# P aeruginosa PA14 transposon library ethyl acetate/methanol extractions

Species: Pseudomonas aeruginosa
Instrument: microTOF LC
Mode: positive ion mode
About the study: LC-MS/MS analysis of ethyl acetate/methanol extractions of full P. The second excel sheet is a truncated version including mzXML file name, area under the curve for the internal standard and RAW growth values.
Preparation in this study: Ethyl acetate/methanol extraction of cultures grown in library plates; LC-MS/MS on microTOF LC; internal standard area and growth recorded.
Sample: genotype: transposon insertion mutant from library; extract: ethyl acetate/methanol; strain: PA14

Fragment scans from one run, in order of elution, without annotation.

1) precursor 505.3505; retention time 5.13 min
{"peaks": [[69.0740, 7], [107.0864, 5], [135.1181, 38], [136.1225, 5], [153.1289, 100], [154.1332, 12], [171.1406, 55], [172.1475, 5]]}

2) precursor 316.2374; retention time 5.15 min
{"peaks": [[159.0701, 100], [160.0719, 15], [162.0570, 31], [163.0538, 10], [172.0779, 43], [173.0808, 10], [175.0648, 34], [176.0677, 15], [186.0912, 32], [188.0699, 16], [200.1042, 9], [256.1758, 7], [298.2200, 9], [314.2162, 59]]}

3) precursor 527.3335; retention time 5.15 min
{"peaks": [[169.0427, 10], [170.0502, 6], [185.0864, 4], [187.0628, 5], [211.1332, 61], [212.1381, 9], [263.0448, 6], [335.1282, 6], [357.1888, 60], [358.1889, 14], [381.2640, 100], [382.2670, 18], [383.2725, 8], [427.2486, 4]]}

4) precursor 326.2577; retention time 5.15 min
{"peaks": [[159.0712, 58], [160.0782, 14], [168.0888, 5], [172.0772, 82], [173.0818, 12], [183.0713, 6], [184.0768, 30], [185.0842, 12], [186.0924, 8], [198.0895, 37], [199.1012, 13], [224.1116, 4], [310.3082, 5], [324.2316, 100]]}

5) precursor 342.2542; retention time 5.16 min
{"peaks": [[158.0644, 16], [159.0688, 100], [160.0747, 15], [162.0610, 16], [172.0764, 69], [173.0771, 23], [183.0654, 18], [184.0777, 29], [185.0875, 17], [186.0652, 22], [196.0799, 19], [198.0916, 33], [324.2325, 20], [340.2299, 77]]}

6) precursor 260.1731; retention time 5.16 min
{"peaks": [[130.0696, 15], [132.0543, 13], [146.0600, 28], [147.0708, 35], [149.0718, 11], [158.0595, 14], [175.0655, 100], [186.0582, 38], [187.0627, 15], [188.0753, 46], [200.1061, 12], [216.1118, 18], [242.1914, 16], [258.1735, 11]]}

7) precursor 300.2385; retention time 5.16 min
{"peaks": [[159.0697, 40], [162.0509, 19], [167.0712, 21], [172.0782, 96], [173.0789, 22], [175.0631, 21], [184.0783, 48], [185.0912, 23], [186.0698, 22], [200.0701, 25], [212.2406, 22], [214.1205, 25], [227.0986, 19], [298.2219, 100]]}

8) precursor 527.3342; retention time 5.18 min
{"peaks": [[169.0492, 11], [182.0578, 5], [187.0614, 14], [209.0860, 6], [211.1323, 84], [212.1314, 12], [263.0410, 7], [272.1487, 5], [357.1903, 85], [358.1962, 9], [363.2562, 7], [381.2622, 100], [382.2661, 23], [431.2765, 6]]}

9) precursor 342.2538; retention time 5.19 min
{"peaks": [[145.0557, 10], [159.0697, 100], [160.0780, 23], [172.0785, 55], [184.0755, 28], [185.0843, 10], [196.0786, 24], [197.0822, 17], [198.0939, 23], [210.0993, 11], [238.1277, 12], [244.1349, 10], [324.2351, 18], [340.2289, 39]]}

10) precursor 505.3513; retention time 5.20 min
{"peaks": [[107.0903, 7], [135.1181, 28], [136.1201, 5], [153.1287, 100], [154.1343, 13], [171.1392, 43]]}

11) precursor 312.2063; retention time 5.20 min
{"peaks": [[116.0543, 23], [146.0643, 63], [149.0252, 32], [159.0726, 32], [173.0892, 23], [174.0538, 39], [175.0626, 99], [184.0777, 30], [186.0507, 44], [188.0749, 100], [198.0916, 30], [200.0694, 26], [227.0948, 24], [245.1037, 33]]}

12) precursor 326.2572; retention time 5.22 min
{"peaks": [[159.0692, 36], [160.0756, 11], [172.0772, 76], [173.0839, 17], [183.0708, 9], [184.0768, 40], [185.0831, 16], [186.0914, 7], [198.0924, 44], [199.0960, 9], [200.1060, 5], [210.0900, 6], [212.1036, 5], [324.2324, 100]]}

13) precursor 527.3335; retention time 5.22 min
{"peaks": [[112.0519, 6], [169.0498, 14], [187.0581, 17], [193.1260, 5], [211.1332, 79], [212.1346, 9], [246.1092, 6], [250.1717, 6], [252.1212, 5], [287.1081, 8], [357.1879, 65], [358.1952, 10], [381.2613, 100], [382.2646, 28]]}

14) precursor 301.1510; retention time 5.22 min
{"peaks": [[109.0497, 49], [146.0570, 59], [153.1459, 59], [159.0697, 100], [161.0867, 68], [162.0589, 57], [184.0877, 48], [186.0613, 60], [192.0645, 52], [201.0357, 57], [216.1116, 48], [272.2010, 67], [298.2071, 70], [299.2254, 46]]}

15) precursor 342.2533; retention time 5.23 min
{"peaks": [[158.0637, 29], [159.0695, 100], [162.0554, 33], [172.0789, 60], [173.0782, 31], [176.0730, 27], [183.0672, 26], [186.0916, 20], [198.0926, 33], [210.0886, 22], [224.1114, 25], [236.1113, 39], [324.2352, 31], [340.2294, 80]]}

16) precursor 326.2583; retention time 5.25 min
{"peaks": [[146.0676, 5], [159.0694, 43], [160.0753, 14], [172.0776, 100], [173.0848, 20], [183.0681, 5], [184.0760, 17], [185.0854, 16], [186.0914, 9], [198.0915, 28], [199.1005, 9], [200.1068, 6], [201.1098, 5], [324.2337, 82]]}

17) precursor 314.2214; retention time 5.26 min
{"peaks": [[146.0588, 29], [147.0630, 16], [159.0698, 23], [174.0575, 28], [175.0625, 92], [176.0709, 13], [188.0744, 45], [209.1135, 12], [215.0168, 12], [227.0994, 27], [245.1095, 36], [270.1753, 12], [312.2291, 23], [314.2170, 100]]}

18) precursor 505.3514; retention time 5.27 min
{"peaks": [[109.1031, 4], [135.1192, 30], [153.1287, 100], [154.1337, 10], [171.1395, 46], [172.1444, 5]]}

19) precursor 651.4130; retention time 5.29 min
{"peaks": [[85.0305, 8], [97.0654, 8], [135.1180, 32], [139.0366, 7], [153.0594, 7], [153.1295, 100], [154.1322, 14], [171.1417, 64], [276.1169, 8], [291.2420, 8], [293.1263, 8], [339.3776, 8], [375.2470, 9], [649.4424, 8]]}

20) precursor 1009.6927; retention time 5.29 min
{"peaks": [[135.1189, 11], [153.1288, 48], [154.1339, 7], [171.1399, 100], [172.1435, 9], [189.1509, 31], [190.1537, 5], [239.0940, 5], [293.1260, 9], [341.2701, 13], [359.2817, 15]]}

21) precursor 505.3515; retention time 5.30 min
{"peaks": [[97.0654, 5], [107.0889, 5], [135.1188, 32], [153.1299, 100], [154.1323, 8], [171.1401, 50]]}

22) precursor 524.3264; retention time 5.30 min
{"peaks": [[153.1336, 20], [171.1410, 13], [187.0628, 12], [203.0292, 11], [203.0928, 13], [211.1313, 100], [225.0288, 10], [245.1020, 11], [305.1254, 11], [357.1935, 76], [358.1947, 17], [381.2613, 57], [382.2522, 14], [433.2453, 10]]}

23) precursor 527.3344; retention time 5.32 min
{"peaks": [[146.0602, 6], [169.0462, 9], [183.1001, 7], [203.0293, 5], [203.0929, 6], [211.1306, 61], [212.1327, 8], [287.1233, 6], [317.1274, 7], [329.1579, 6], [357.1905, 80], [358.1998, 17], [381.2629, 100], [382.2743, 14]]}

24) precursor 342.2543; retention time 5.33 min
{"peaks": [[159.0694, 93], [162.0525, 22], [172.0760, 100], [173.0839, 17], [174.0495, 10], [175.0657, 26], [183.0712, 15], [185.0918, 11], [186.0923, 29], [188.0722, 10], [198.0896, 13], [200.1073, 28], [216.0995, 10], [324.2340, 18]]}

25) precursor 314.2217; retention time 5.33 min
{"peaks": [[146.0608, 38], [147.0657, 25], [159.0710, 13], [171.0339, 10], [174.0587, 15], [175.0630, 100], [184.0760, 10], [185.0806, 18], [186.0612, 25], [188.0725, 39], [212.0645, 9], [226.0915, 8], [268.1992, 12], [312.2187, 22]]}

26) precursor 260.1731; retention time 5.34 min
{"peaks": [[146.0616, 31], [147.0666, 13], [158.0597, 15], [159.0629, 10], [160.0694, 17], [172.0762, 15], [174.0467, 10], [175.0612, 100], [176.0688, 11], [186.0617, 13], [189.0744, 25], [222.8922, 13], [257.1769, 12], [258.1642, 11]]}

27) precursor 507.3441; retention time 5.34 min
{"peaks": [[79.0534, 5], [93.0698, 6], [95.0904, 10], [101.0554, 6], [107.0849, 5], [135.1188, 44], [153.1306, 100], [154.1304, 5], [171.1378, 43], [181.1615, 4], [280.1138, 5], [387.2319, 5], [471.8053, 5]]}

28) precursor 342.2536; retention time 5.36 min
{"peaks": [[146.0621, 27], [158.0531, 26], [159.0715, 100], [160.0799, 42], [172.0801, 85], [173.0809, 40], [175.0623, 45], [185.0891, 40], [186.0893, 41], [188.0724, 28], [188.1540, 22], [198.0932, 45], [200.1117, 30], [324.2298, 84]]}

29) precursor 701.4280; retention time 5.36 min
{"peaks": [[211.1340, 14], [240.1623, 9], [245.0269, 8], [288.2041, 9], [297.1675, 9], [315.1053, 100], [316.1201, 14], [333.1234, 18], [370.1403, 8], [409.2975, 100], [410.2892, 16], [503.2527, 18], [531.2704, 21], [555.3460, 54]]}

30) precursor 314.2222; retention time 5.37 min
{"peaks": [[91.0517, 14], [146.0630, 18], [147.0758, 15], [159.0680, 31], [172.0816, 20], [174.0530, 30], [175.0639, 100], [176.0705, 26], [186.0560, 50], [188.0703, 61], [189.0819, 17], [203.0837, 11], [214.0858, 16], [312.2169, 13]]}

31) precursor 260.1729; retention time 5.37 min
{"peaks": [[146.0617, 20], [175.0630, 100], [176.0653, 14], [186.0591, 10], [188.0765, 19], [205.0687, 8], [258.1438, 15]]}

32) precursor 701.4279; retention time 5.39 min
{"peaks": [[211.1336, 11], [239.1665, 8], [245.0316, 7], [315.1059, 91], [316.1111, 10], [333.1087, 10], [357.1833, 8], [409.2902, 100], [410.2935, 15], [503.2457, 31], [504.2426, 8], [531.2761, 8], [555.3566, 34], [556.3495, 11]]}

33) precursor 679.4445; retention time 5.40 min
{"peaks": [[85.0299, 12], [135.1188, 18], [153.1297, 88], [163.1491, 66], [171.0677, 18], [171.1384, 59], [181.1592, 100], [182.1653, 9], [189.1530, 9], [199.1713, 99], [200.1731, 9], [239.0913, 20], [275.1104, 11], [293.1228, 10]]}

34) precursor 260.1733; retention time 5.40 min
{"peaks": [[78.0453, 17], [110.0771, 21], [114.0511, 26], [121.0716, 14], [146.0599, 100], [147.0665, 13], [159.0915, 18], [174.0716, 20], [175.0634, 80], [176.0703, 16], [188.0700, 18], [202.0891, 14], [236.0802, 18], [258.1525, 17]]}

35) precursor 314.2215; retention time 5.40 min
{"peaks": [[146.0619, 36], [159.0706, 33], [162.0508, 21], [175.0626, 100], [175.1282, 25], [181.0700, 23], [186.0566, 58], [187.0538, 22], [188.0706, 50], [189.0844, 21], [202.0979, 24], [216.0741, 22], [247.1564, 20], [312.1971, 25]]}

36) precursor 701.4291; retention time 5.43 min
{"peaks": [[187.0627, 15], [211.1293, 8], [315.1077, 73], [316.1092, 11], [333.1221, 22], [357.1897, 14], [409.2925, 100], [410.2954, 19], [503.2534, 19], [504.2643, 9], [531.2855, 8], [537.2177, 9], [555.3572, 19], [556.3574, 12]]}

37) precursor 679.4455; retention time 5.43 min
{"peaks": [[85.0316, 20], [111.0484, 13], [129.0607, 12], [135.1203, 38], [153.0597, 12], [153.1285, 81], [154.1296, 19], [163.1517, 36], [171.1405, 86], [181.1612, 95], [199.1720, 100], [201.0746, 11], [293.1246, 15], [381.2593, 20]]}

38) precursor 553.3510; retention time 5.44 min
{"peaks": [[124.9811, 14], [153.1303, 14], [211.1328, 41], [212.1386, 18], [236.1001, 14], [237.1543, 13], [286.1842, 20], [327.2407, 12], [357.1917, 60], [358.1840, 18], [388.3236, 13], [407.2827, 100], [408.2898, 28], [509.3656, 13]]}

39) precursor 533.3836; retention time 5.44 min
{"peaks": [[95.0876, 13], [97.1031, 12], [103.0448, 7], [135.1181, 42], [136.1210, 13], [153.1308, 100], [154.1293, 15], [161.1346, 18], [171.1405, 23], [172.1398, 10], [179.1470, 12], [181.1624, 32], [199.1722, 12], [200.1784, 7]]}

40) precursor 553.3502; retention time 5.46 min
{"peaks": [[187.0575, 14], [198.0826, 10], [211.1327, 64], [212.1337, 11], [245.0368, 14], [286.1929, 9], [357.1911, 58], [358.1960, 18], [381.3090, 10], [383.1887, 14], [407.2782, 100], [408.2902, 37], [409.2863, 28], [550.6255, 10]]}

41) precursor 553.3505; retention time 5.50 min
{"peaks": [[166.9969, 8], [169.0504, 10], [187.0595, 10], [211.1318, 62], [286.1871, 13], [289.1892, 10], [309.1412, 9], [357.1897, 64], [358.1841, 11], [407.2763, 100], [409.2909, 31], [411.2999, 10], [431.2627, 8], [511.1070, 9]]}

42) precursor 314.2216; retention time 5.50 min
{"peaks": [[131.0745, 35], [155.0845, 33], [160.0770, 29], [173.0890, 58], [175.0647, 100], [181.1557, 39], [186.0541, 59], [188.0737, 59], [189.0627, 44], [200.0733, 28], [226.0814, 47], [247.1362, 40], [273.2220, 29], [277.1978, 34]]}

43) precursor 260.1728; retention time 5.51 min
{"peaks": [[91.0577, 30], [146.0598, 50], [147.0640, 88], [175.0661, 100], [176.0636, 64], [186.0700, 21], [188.0775, 19], [245.0963, 20], [258.1483, 75]]}

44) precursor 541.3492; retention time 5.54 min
{"peaks": [[211.1279, 97], [225.1409, 40], [248.1296, 28], [273.1802, 33], [283.2679, 69], [286.1734, 45], [314.0924, 31], [330.0935, 25], [340.3277, 32], [341.3177, 28], [357.1896, 79], [371.2000, 64], [395.2734, 100], [396.2777, 48]]}

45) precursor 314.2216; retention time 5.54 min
{"peaks": [[81.0868, 15], [145.0450, 21], [146.0614, 36], [172.0928, 12], [174.0605, 12], [175.0641, 100], [185.0457, 13], [186.0636, 45], [187.0639, 29], [188.0709, 34], [189.0819, 22], [192.0648, 15], [225.0478, 19], [271.1927, 14]]}

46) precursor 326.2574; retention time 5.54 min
{"peaks": [[71.0532, 15], [81.0695, 19], [159.0698, 100], [160.0881, 21], [163.1482, 16], [172.0771, 74], [183.1345, 22], [184.0777, 89], [185.0794, 55], [186.0907, 30], [203.1018, 16], [225.1530, 16], [256.1707, 13], [324.2726, 13]]}

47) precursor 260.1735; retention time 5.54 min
{"peaks": [[146.0623, 30], [158.0595, 15], [175.0675, 100], [176.0586, 21], [186.0702, 8], [187.0714, 15], [189.0751, 16], [258.1436, 14]]}

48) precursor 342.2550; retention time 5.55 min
{"peaks": [[159.0730, 67], [172.0699, 51], [174.0634, 31], [175.0666, 80], [176.0705, 67], [178.0807, 36], [185.0781, 35], [186.0552, 88], [188.0779, 33], [198.0907, 34], [200.1062, 37], [214.0833, 42], [302.1769, 44], [340.2503, 100]]}

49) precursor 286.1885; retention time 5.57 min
{"peaks": [[146.0641, 20], [147.0671, 18], [159.0708, 7], [162.0562, 8], [174.0575, 9], [175.0635, 62], [186.0555, 100], [187.0563, 8], [188.0708, 33], [189.0798, 9], [199.0886, 7], [202.0834, 15], [204.8587, 10], [284.3324, 9]]}

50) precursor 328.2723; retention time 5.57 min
{"peaks": [[112.9985, 5], [149.0874, 5], [159.0677, 21], [167.0712, 5], [172.0791, 18], [175.1076, 6], [184.0790, 19], [185.0830, 15], [198.1039, 8], [200.0728, 5], [228.1276, 5], [312.1974, 6], [326.2477, 100], [326.3767, 8]]}

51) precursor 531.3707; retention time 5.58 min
{"peaks": [[95.0888, 13], [135.1175, 29], [137.1338, 41], [153.1296, 100], [154.1293, 7], [155.1471, 8], [161.1342, 31], [162.1375, 8], [163.1471, 14], [171.1399, 38], [179.1431, 18], [181.1574, 8], [189.1452, 5], [199.1677, 5]]}

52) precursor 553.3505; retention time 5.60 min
{"peaks": [[85.0305, 7], [169.0503, 9], [187.0562, 15], [211.1320, 57], [239.1630, 7], [245.0439, 7], [313.0981, 9], [357.1885, 71], [358.1999, 16], [385.2309, 12], [391.1674, 7], [407.2766, 100], [408.2814, 27], [409.2865, 23]]}

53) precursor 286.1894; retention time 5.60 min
{"peaks": [[133.0450, 10], [146.0569, 47], [147.0715, 36], [159.0661, 13], [162.0547, 10], [175.0627, 97], [176.0722, 13], [186.0577, 100], [187.0540, 13], [188.0750, 42], [189.0731, 14], [198.0887, 16], [214.0926, 16], [269.8193, 13]]}

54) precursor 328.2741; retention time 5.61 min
{"peaks": [[137.1341, 4], [159.0650, 37], [172.0786, 8], [184.0756, 17], [185.0840, 9], [186.0093, 5], [186.0876, 6], [194.1107, 4], [203.0305, 6], [212.1020, 4], [244.1695, 4], [326.2486, 100], [326.3891, 6]]}

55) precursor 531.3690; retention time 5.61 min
{"peaks": [[81.0753, 9], [95.0876, 14], [109.1097, 6], [135.1195, 43], [137.1349, 13], [153.1284, 100], [155.1443, 6], [161.1343, 36], [163.1493, 34], [171.1375, 38], [179.1454, 28], [181.1589, 20], [197.1535, 6], [199.1696, 19]]}

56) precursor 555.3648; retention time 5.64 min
{"peaks": [[98.9774, 11], [211.1328, 39], [237.1439, 13], [239.1595, 11], [313.0914, 10], [337.0966, 10], [357.1904, 65], [358.1915, 22], [383.1999, 22], [385.2207, 34], [407.2751, 22], [409.2924, 100], [410.2912, 19], [553.3405, 40]]}

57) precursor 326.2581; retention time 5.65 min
{"peaks": [[145.0287, 12], [146.0261, 14], [159.0695, 100], [167.0385, 13], [168.0780, 17], [172.0733, 30], [183.0656, 14], [184.0763, 68], [185.0854, 79], [186.0921, 23], [187.0978, 13], [230.1154, 14], [251.0703, 13], [263.1190, 14]]}

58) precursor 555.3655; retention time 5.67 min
{"peaks": [[169.0522, 17], [211.1322, 53], [239.1610, 30], [270.1858, 10], [286.1806, 12], [357.1866, 91], [358.2005, 15], [385.2185, 48], [386.2410, 10], [409.2906, 100], [410.2937, 28], [411.3049, 10], [451.2361, 9], [553.3405, 11]]}

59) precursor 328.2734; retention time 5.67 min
{"peaks": [[120.9665, 13], [159.0715, 81], [172.0806, 23], [173.0832, 27], [177.0189, 11], [184.0797, 24], [185.0830, 39], [187.0626, 9], [193.0376, 11], [214.9700, 13], [217.0685, 9], [227.0943, 10], [255.1158, 11], [326.2478, 100]]}

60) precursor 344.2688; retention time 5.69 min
{"peaks": [[146.0368, 8], [159.0697, 20], [162.0509, 10], [175.0689, 18], [185.2103, 9], [188.0665, 6], [190.0735, 8], [192.1972, 8], [209.0951, 7], [324.2609, 10], [326.2496, 7], [341.2351, 8], [342.2443, 22], [344.2638, 100]]}

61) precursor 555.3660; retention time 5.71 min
{"peaks": [[169.0513, 9], [171.1409, 6], [187.0590, 7], [211.1310, 32], [239.1633, 25], [253.1407, 6], [273.1381, 6], [313.0966, 17], [357.1909, 82], [358.1884, 10], [385.2222, 32], [409.2956, 100], [410.2882, 24], [487.7061, 8]]}

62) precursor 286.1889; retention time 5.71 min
{"peaks": [[104.0501, 12], [132.0397, 11], [146.0616, 62], [147.0694, 19], [159.0751, 11], [161.0384, 12], [172.0845, 20], [175.0670, 100], [176.0699, 15], [186.0578, 80], [187.0628, 30], [188.0743, 63], [202.0863, 20], [265.1077, 11]]}

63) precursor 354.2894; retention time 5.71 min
{"peaks": [[143.0941, 17], [156.0865, 30], [159.0683, 76], [172.0769, 63], [173.0815, 23], [185.0804, 26], [200.0972, 23], [226.0722, 24], [238.1613, 17], [254.1498, 20], [270.1830, 34], [283.1622, 16], [293.2142, 16], [352.2601, 100]]}

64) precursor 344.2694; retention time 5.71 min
{"peaks": [[128.1144, 26], [158.0676, 25], [159.0741, 42], [160.0773, 34], [172.0753, 54], [175.0655, 25], [184.0759, 31], [186.0876, 100], [188.0754, 29], [198.1006, 32], [214.1262, 22], [288.2691, 25], [327.2523, 21], [342.2522, 90]]}

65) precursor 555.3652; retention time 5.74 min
{"peaks": [[140.9899, 7], [172.0761, 9], [187.0568, 12], [211.1328, 51], [212.1412, 7], [239.1653, 21], [313.0916, 8], [351.4245, 7], [357.1913, 58], [358.1878, 13], [385.2267, 19], [409.2924, 100], [410.3087, 7], [411.2129, 15]]}

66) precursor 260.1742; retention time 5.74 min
{"peaks": [[130.0696, 12], [159.0660, 16], [168.1770, 12], [174.0634, 17], [175.0630, 100], [176.0705, 51], [186.0876, 13], [188.0708, 15], [189.1170, 12], [202.0948, 15], [244.1671, 18], [258.1794, 16]]}

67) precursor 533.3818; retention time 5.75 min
{"peaks": [[69.0753, 7], [83.0866, 9], [97.1031, 13], [121.1048, 12], [135.1182, 23], [153.1279, 100], [154.1312, 9], [157.1211, 12], [163.1526, 73], [164.1512, 9], [171.1385, 70], [172.1430, 11], [181.1615, 72], [199.1721, 69]]}

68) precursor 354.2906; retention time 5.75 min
{"peaks": [[159.0762, 35], [160.0692, 23], [168.9798, 22], [172.0765, 100], [173.0892, 22], [184.0785, 26], [185.0891, 35], [186.0927, 34], [187.0976, 15], [198.0896, 24], [212.1014, 22], [214.1206, 15], [314.1715, 17], [352.2597, 73]]}

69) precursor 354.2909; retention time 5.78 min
{"peaks": [[159.0692, 42], [160.0849, 10], [163.0827, 18], [172.0757, 100], [173.0804, 26], [185.0886, 32], [186.0872, 18], [187.0971, 11], [212.1102, 13], [228.1464, 8], [256.1651, 12], [333.3679, 15], [336.1669, 9], [352.2671, 31]]}

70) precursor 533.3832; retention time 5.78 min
{"peaks": [[83.0903, 13], [95.0864, 11], [97.0767, 5], [121.1065, 10], [135.1203, 33], [153.1290, 89], [154.1305, 10], [163.1516, 52], [164.1508, 8], [165.1568, 6], [171.1418, 27], [181.1608, 100], [182.1628, 7], [199.1671, 25]]}

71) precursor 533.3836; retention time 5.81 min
{"peaks": [[95.0860, 5], [107.0869, 6], [109.1021, 5], [121.1012, 5], [135.1181, 29], [153.1281, 100], [154.1343, 7], [163.1496, 90], [164.1528, 15], [171.1382, 42], [181.1612, 79], [182.1642, 14], [199.1707, 51], [200.1717, 8]]}

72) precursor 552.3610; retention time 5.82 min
{"peaks": [[97.0650, 10], [153.1298, 20], [163.1491, 18], [171.1371, 20], [181.1577, 14], [203.0285, 10], [211.1329, 61], [239.1658, 25], [263.0456, 11], [357.1881, 48], [358.1876, 11], [385.2310, 17], [409.1681, 10], [409.2919, 100]]}

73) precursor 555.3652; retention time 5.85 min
{"peaks": [[169.0506, 17], [187.0537, 12], [211.1302, 49], [239.1626, 37], [240.1718, 10], [328.1171, 9], [357.1886, 100], [358.2018, 16], [359.1974, 13], [385.2159, 43], [391.2929, 10], [409.2889, 88], [410.2958, 27], [477.3305, 10]]}

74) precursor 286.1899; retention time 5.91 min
{"peaks": [[130.0642, 13], [147.0689, 35], [159.0665, 22], [160.0789, 15], [174.0567, 17], [175.0618, 100], [184.0805, 11], [186.0571, 92], [187.0601, 34], [188.0730, 60], [189.0694, 10], [200.0737, 18], [202.0709, 10], [222.1969, 9]]}

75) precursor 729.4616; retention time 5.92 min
{"peaks": [[199.1687, 12], [211.1338, 16], [239.1561, 25], [315.1001, 43], [326.2253, 11], [333.1274, 14], [334.1008, 11], [359.1842, 11], [395.2948, 14], [437.3212, 100], [437.4184, 19], [438.3262, 46], [531.2894, 21], [583.3732, 20]]}

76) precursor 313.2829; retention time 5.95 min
{"peaks": [[132.0468, 47], [146.0635, 31], [147.0706, 26], [174.0550, 38], [175.0622, 100], [176.0702, 38], [184.0826, 40], [188.0676, 45], [189.0728, 37], [202.0853, 59], [226.0909, 30], [272.2008, 28], [296.3389, 45], [297.3318, 91]]}

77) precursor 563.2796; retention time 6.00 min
{"peaks": [[163.1446, 40], [171.1324, 24], [181.1643, 22], [182.1609, 25], [189.1782, 26], [190.0383, 22], [251.1910, 29], [270.0914, 22], [292.1561, 22], [344.1731, 29], [431.2232, 29], [481.2799, 29], [504.2475, 100], [523.4000, 22]]}

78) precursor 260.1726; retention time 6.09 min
{"peaks": [[146.0599, 15], [147.0707, 58], [155.0845, 14], [160.0771, 11], [168.1769, 16], [169.0625, 12], [172.0676, 17], [175.0615, 100], [177.0698, 15], [178.0380, 21], [186.0527, 11], [189.0759, 13], [202.0855, 14], [258.1587, 12]]}

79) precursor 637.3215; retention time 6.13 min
{"peaks": [[83.0499, 16], [147.1173, 18], [175.0163, 27], [249.0946, 11], [337.0265, 66], [338.0305, 15], [393.0871, 42], [394.0979, 14], [434.8450, 13], [525.1854, 35], [526.1856, 11], [581.2467, 100], [582.2432, 29], [583.2324, 19]]}

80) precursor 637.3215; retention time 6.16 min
{"peaks": [[147.1172, 27], [163.1156, 8], [240.0535, 8], [337.0234, 31], [338.0224, 14], [393.0885, 36], [394.0962, 9], [421.1440, 7], [469.1219, 10], [525.1780, 22], [526.1779, 9], [581.2446, 100], [582.2395, 23], [583.2497, 12]]}

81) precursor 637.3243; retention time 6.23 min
{"peaks": [[91.0516, 5], [147.1163, 18], [239.0467, 19], [260.9966, 5], [295.1139, 8], [337.0265, 60], [393.0861, 43], [394.0877, 13], [469.1201, 12], [525.1820, 54], [526.1898, 7], [581.2452, 100], [582.2490, 37], [583.2559, 7]]}

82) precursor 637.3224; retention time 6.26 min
{"peaks": [[83.0521, 10], [147.1170, 37], [148.1237, 8], [159.0866, 10], [312.1969, 11], [337.0221, 73], [338.0307, 9], [393.0896, 48], [394.0916, 12], [469.1146, 18], [525.1917, 31], [526.1803, 25], [581.2439, 100], [582.2430, 41]]}

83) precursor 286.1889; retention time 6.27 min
{"peaks": [[143.0741, 8], [146.0598, 29], [147.0663, 20], [174.0482, 11], [175.0609, 20], [184.0669, 8], [185.0887, 8], [186.0556, 100], [187.0723, 8], [188.0753, 50], [199.0808, 10], [201.0793, 26], [232.1595, 9], [284.3072, 10]]}

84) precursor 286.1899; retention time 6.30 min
{"peaks": [[158.0595, 10], [162.0591, 19], [174.0549, 14], [175.0609, 49], [176.0664, 16], [183.0741, 14], [186.0581, 100], [188.0777, 24], [200.0701, 16], [202.0921, 14], [203.0927, 16], [227.1179, 10], [232.1695, 12], [272.2084, 27]]}

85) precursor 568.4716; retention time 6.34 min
{"peaks": [[102.0938, 30], [175.0569, 14], [198.0914, 16], [274.1921, 12], [285.1711, 11], [286.1840, 16], [311.2961, 26], [312.2984, 11], [327.2172, 11], [328.3227, 11], [368.3561, 100], [369.3575, 33], [370.3483, 13], [565.4965, 12]]}

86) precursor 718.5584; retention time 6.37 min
{"peaks": [[95.0972, 9], [111.1226, 10], [177.1543, 9], [239.2383, 12], [265.2563, 13], [308.2983, 14], [339.2875, 17], [340.3033, 8], [346.1975, 7], [476.3417, 7], [575.4966, 30], [577.5197, 100], [578.5245, 54], [579.5312, 10]]}

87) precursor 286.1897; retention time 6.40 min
{"peaks": [[125.1304, 10], [146.0665, 25], [147.0685, 14], [158.0626, 10], [172.1676, 12], [175.0645, 76], [176.0701, 14], [183.0736, 13], [186.0551, 100], [187.0614, 31], [188.0786, 17], [201.0882, 24], [202.0818, 17], [284.2888, 19]]}

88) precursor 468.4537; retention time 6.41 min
{"peaks": [[84.0808, 14], [102.1069, 12], [185.1753, 8], [207.2095, 8], [311.2927, 62], [312.3009, 9], [328.3243, 31], [329.3302, 7], [342.2713, 6], [368.3567, 100], [369.3405, 20], [394.3877, 6], [425.2868, 8]]}

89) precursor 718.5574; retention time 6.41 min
{"peaks": [[81.0714, 4], [95.0896, 9], [96.0880, 4], [237.2271, 7], [265.2534, 16], [266.2498, 5], [339.2822, 8], [575.5012, 20], [576.5236, 4], [577.5173, 100], [578.5234, 23], [579.5252, 8]]}

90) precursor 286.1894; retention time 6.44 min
{"peaks": [[146.0626, 9], [147.0694, 9], [148.0694, 6], [174.0510, 10], [175.0624, 54], [184.0755, 6], [186.0588, 100], [187.0536, 7], [188.0708, 14], [192.0644, 11], [200.0697, 6], [202.0980, 6], [212.1289, 8], [284.2919, 9]]}

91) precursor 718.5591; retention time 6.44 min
{"peaks": [[111.1227, 8], [224.1304, 6], [237.2272, 9], [239.2408, 6], [265.2614, 10], [280.2624, 9], [313.2831, 8], [314.2864, 8], [339.2993, 12], [575.5004, 24], [576.5113, 14], [577.5174, 100], [578.5220, 39], [579.5399, 18]]}
